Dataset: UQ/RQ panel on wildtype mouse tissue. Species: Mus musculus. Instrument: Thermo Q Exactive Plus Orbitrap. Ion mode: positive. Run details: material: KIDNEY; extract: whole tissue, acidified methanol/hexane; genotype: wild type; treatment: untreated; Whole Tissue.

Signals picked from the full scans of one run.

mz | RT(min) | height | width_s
835.608 | 5.33 | 1.3e5 | 9
975.729 | 5.33 | 7.6e4 | 4
783.577 | 5.34 | 1.8e5 | 8
875.740 | 5.34 | 6.4e4 | 6
601.521 | 5.35 | 1.7e5 | 8
940.758 | 5.36 | 1.2e5 | 3
976.672 | 5.36 | 6.6e4 | 4
757.573 | 5.37 | 2.8e5 | 6
875.729 | 5.37 | 6.6e4 | 4
806.694 | 5.37 | 5.9e4 | 6
860.718 | 5.38 | 1.5e5 | 4
964.725 | 5.38 | 7.6e4 | 6
838.639 | 5.38 | 7.6e4 | 6
942.766 | 5.39 | 1.8e5 | 6
861.618 | 5.39 | 1.2e5 | 7
901.678 | 5.39 | 8.7e4 | 4
977.681 | 5.39 | 5.9e4 | 5
785.622 | 5.40 | 1.3e5 | 6
788.502 | 5.41 | 1.0e5 | 37
994.798 | 5.41 | 5.7e4 | 4
634.645 | 5.42 | 2.5e5 | 13
684.617 | 5.42 | 1.6e5 | 4
807.573 | 5.42 | 9.3e4 | 5
705.540 | 5.42 | 8.5e4 | 4
999.743 | 5.42 | 6.9e4 | 4
995.800 | 5.42 | 5.8e4 | 6
968.776 | 5.43 | 2.7e5 | 4
989.704 | 5.43 | 1.3e5 | 3
976.733 | 5.43 | 1.0e5 | 4
901.689 | 5.43 | 8.8e4 | 3
955.682 | 5.43 | 6.2e4 | 5
824.598 | 5.44 | 1.4e5 | 4
791.541 | 5.44 | 8.4e4 | 62
981.651 | 5.44 | 6.5e4 | 6
915.765 | 5.45 | 1.9e5 | 7
631.544 | 5.45 | 7.9e4 | 10
833.668 | 5.46 | 1.5e5 | 5
781.633 | 5.46 | 9.8e4 | 4
934.719 | 5.46 | 9.6e4 | 2
807.655 | 5.46 | 8.2e4 | 3
